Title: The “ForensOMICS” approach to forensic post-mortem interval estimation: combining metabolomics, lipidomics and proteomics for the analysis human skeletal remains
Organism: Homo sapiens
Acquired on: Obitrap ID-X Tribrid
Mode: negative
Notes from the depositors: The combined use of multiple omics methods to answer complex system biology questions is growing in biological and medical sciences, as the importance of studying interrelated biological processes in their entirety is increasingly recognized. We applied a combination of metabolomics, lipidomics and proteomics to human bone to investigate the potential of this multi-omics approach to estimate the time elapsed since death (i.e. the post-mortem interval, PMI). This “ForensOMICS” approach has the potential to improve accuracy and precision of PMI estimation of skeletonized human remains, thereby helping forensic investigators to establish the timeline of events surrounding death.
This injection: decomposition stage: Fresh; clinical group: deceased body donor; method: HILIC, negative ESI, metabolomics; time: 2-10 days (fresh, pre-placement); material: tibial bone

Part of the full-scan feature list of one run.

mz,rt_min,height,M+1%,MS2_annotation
849.642,6.96,3.4e5,59,
761.579,6.97,3.6e6,47,
793.617,6.97,1.5e6,54,
829.568,6.97,5.1e5,50,
707.544,6.98,7.9e5,50,
781.614,6.98,3.5e5,50,
949.693,7.02,7.0e5,59,
807.631,7.04,2.1e6,49,
779.601,7.04,1.1e6,47,
837.642,7.04,6.1e5,51,
667.513,7.04,3.6e5,51,
777.586,7.04,3.0e5,55,
785.591,7.04,2.6e5,53,
788.542,7.09,5.8e5,54,
805.617,7.10,2.5e6,54,
873.604,7.10,2.9e5,53,
394.261,7.11,7.3e5,-,
416.282,7.11,3.2e5,-,
833.646,7.12,1.1e6,51,
863.658,7.12,4.8e5,50,
979.699,7.12,2.8e5,92,
693.529,7.13,1.3e6,47,
367.242,7.13,1.2e6,22,
975.709,7.13,6.0e5,64,
935.678,7.13,3.7e5,82,
691.535,7.13,3.2e5,47,
867.652,7.13,3.0e5,59,
919.685,7.13,2.8e5,-,
819.632,7.14,3.5e6,54,
831.633,7.14,1.8e6,56,
707.544,7.14,8.3e5,46,
887.619,7.14,4.4e5,62,
961.694,7.14,4.1e5,68,
981.713,7.14,3.4e5,72,
893.668,7.14,3.1e5,-,
953.680,7.14,2.8e5,62,
378.916,7.14,2.7e5,-,
722.510,7.20,2.6e5,49,C41H74NO7P [M-H]-
845.647,7.21,1.3e6,59,
733.560,7.21,1.1e6,50,
721.560,7.22,1.2e6,48,
568.492,7.26,2.5e6,38,C34H66NO5-
558.464,7.26,8.4e5,37,
585.482,7.26,5.7e5,40,
489.393,7.26,5.1e5,38,C31H53O4-
682.470,7.26,3.2e5,45,
694.532,7.27,5.3e5,-,
807.632,7.30,1.4e6,53,
598.503,7.30,9.6e5,43,C35H68NO6-
607.456,7.31,6.2e5,40,
588.474,7.31,5.4e5,32,
695.543,7.31,5.2e5,42,
779.601,7.31,4.3e5,49,
763.595,7.32,3.2e5,38,
833.648,7.34,1.1e6,60,
719.544,7.34,7.2e5,47,
681.529,7.34,4.1e5,51,
987.709,7.34,3.0e5,57,
759.575,7.37,3.0e5,50,
721.560,7.38,2.3e6,50,
709.560,7.38,2.2e6,45,
755.565,7.38,4.4e5,44,
778.557,7.39,9.8e6,46,
846.544,7.39,1.2e6,44,
914.532,7.39,3.2e5,56,
819.632,7.40,2.3e6,59,
767.565,7.40,3.5e5,47,
887.619,7.41,2.9e5,50,
845.648,7.42,1.6e6,60,
747.575,7.43,2.6e6,50,
793.581,7.43,3.3e5,60,
781.580,7.44,1.3e6,50,
775.595,7.45,1.1e7,49,C42H84N2O8P-
735.576,7.45,7.6e6,50,
843.581,7.45,1.2e6,49,C43H85N2NaO10P-
940.547,7.46,3.0e5,58,
804.573,7.47,1.3e7,49,
872.560,7.47,1.4e6,48,
854.588,7.48,7.8e5,51,PC 38:4; C46H84NO8P [M+HCOO]-
781.544,7.48,3.8e5,42,
933.700,7.48,3.4e5,-,
681.529,7.51,5.9e5,45,
519.404,7.51,4.4e5,35,
709.558,7.55,2.9e6,44,
755.564,7.55,5.0e5,52,
801.611,7.56,9.3e5,44,SM 38:2;O2; C43H85N2O6P [M+HCOO]-
827.626,7.56,5.1e5,49,SM 40:3;O2; C45H87N2O6P [M+HCOO]-
707.544,7.57,5.5e6,46,
775.531,7.57,4.7e5,54,
753.549,7.58,5.4e5,48,
993.755,7.58,3.0e5,51,
735.575,7.60,1.5e7,47,
773.591,7.60,6.6e5,58,
1099.267,7.60,5.0e5,99,
871.549,7.60,2.9e5,-,
781.581,7.61,2.2e6,53,
803.562,7.61,1.1e6,-,
733.560,7.61,3.5e6,50,
853.640,7.62,4.5e5,53,
801.547,7.62,2.7e5,54,
716.521,7.64,3.1e5,38,
761.591,7.66,1.6e7,50,
830.587,7.66,3.6e6,46,
807.596,7.66,2.0e6,57,
829.578,7.66,1.2e6,-,
898.573,7.66,4.9e5,48,
897.565,7.66,2.9e5,-,
797.568,7.67,2.7e5,73,
819.633,7.68,1.2e6,59,
759.575,7.68,2.7e5,43,
837.606,7.68,3.7e5,57,
833.649,7.70,4.1e5,50,
846.651,7.71,5.0e5,-,
536.502,7.72,4.5e5,-,
869.669,7.72,3.9e5,62,
582.508,7.73,5.2e7,40,C35H68NO5-
599.498,7.73,4.2e6,39,
1109.989,7.73,6.9e5,80,
572.480,7.74,8.4e6,38,
696.485,7.74,2.1e6,60,
650.495,7.74,1.8e6,41,
621.519,7.74,7.8e5,42,
1120.018,7.74,5.5e5,80,
935.715,7.74,3.5e5,64,
676.517,7.76,3.1e5,-,
777.610,7.77,1.9e6,49,SM 36:0;O2; C41H85N2O6P [M+HCOO]-
937.694,7.78,6.3e5,-,
833.612,7.81,5.0e5,56,
855.594,7.81,4.0e5,-,
787.606,7.82,3.8e6,54,
608.524,7.83,1.7e6,43,C37H70NO5-
721.560,7.83,1.2e6,51,
598.495,7.83,4.7e5,-,
625.514,7.83,3.0e5,36,
856.600,7.84,2.9e5,-,
709.560,7.85,6.7e5,49,
938.697,7.85,4.0e5,-,
911.678,7.85,3.2e5,-,
963.710,7.86,1.5e6,62,
763.571,7.86,3.9e5,-,
747.575,7.87,8.5e5,44,
837.607,7.87,8.3e5,54,
749.590,7.88,9.2e5,49,
735.576,7.90,3.8e6,50,
781.581,7.90,5.9e5,57,C45H81O10-
863.622,7.91,4.3e5,55,
803.563,7.91,4.0e5,62,
895.684,7.92,9.6e5,57,
833.649,7.92,2.9e5,56,
841.641,7.95,3.1e5,60,C47H90N2O8P-
764.578,7.98,9.1e5,50,
921.700,8.00,1.6e6,58,
790.594,8.00,1.1e6,46,
847.663,8.01,4.2e5,54,
596.524,8.01,2.8e5,47,
709.560,8.01,2.6e5,46,
584.523,8.04,4.0e6,38,
574.495,8.04,8.4e5,35,
601.514,8.04,4.7e5,41,
698.501,8.04,2.9e5,52,
893.669,8.04,2.9e5,62,
735.576,8.05,2.5e6,48,
989.726,8.05,1.2e6,69,
581.524,8.05,1.1e6,37,C35H69N2O4-
781.580,8.05,4.6e5,46,
889.638,8.05,3.1e5,75,
803.562,8.05,2.8e5,51,
723.576,8.06,8.4e5,44,C43H80O8 [M-H]-
809.575,8.07,3.1e5,55,
750.542,8.07,2.8e5,51,
700.526,8.08,2.6e5,48,
761.591,8.09,1.6e6,50,
749.591,8.11,4.6e6,52,C45H81O8-
817.578,8.12,4.5e5,50,
919.685,8.13,5.9e5,-,
1173.287,8.13,3.3e5,114,
586.495,8.16,5.7e5,39,
920.689,8.16,3.8e5,-,
613.514,8.16,2.9e5,44,
596.524,8.17,2.1e6,40,Cer 35:1;O2; C35H69NO3 [M+HCOO]-
491.357,8.18,6.5e6,35,
973.731,8.18,1.0e6,60,
763.573,8.18,4.3e5,-,
837.607,8.19,1.4e6,53,
723.576,8.21,6.8e5,49,C43H80O8 [M-H]-
801.622,8.21,3.8e5,54,
584.524,8.21,2.8e5,43,
563.339,8.22,3.9e5,45,
806.588,8.23,2.0e6,49,PC 34:0; C42H84NO8P [M+HCOO]-
874.575,8.23,3.0e5,40,C44H86NNaO12P-
737.591,8.25,6.3e6,49,
749.591,8.25,5.6e6,48,
783.597,8.25,1.5e6,46,
795.596,8.25,1.0e6,53,
805.578,8.25,5.0e5,-,
817.578,8.25,4.6e5,55,C46H82NaO10-
897.628,8.25,3.2e5,53,
633.555,8.25,3.1e5,44,
709.560,8.25,2.7e5,45,
847.664,8.25,2.7e5,57,
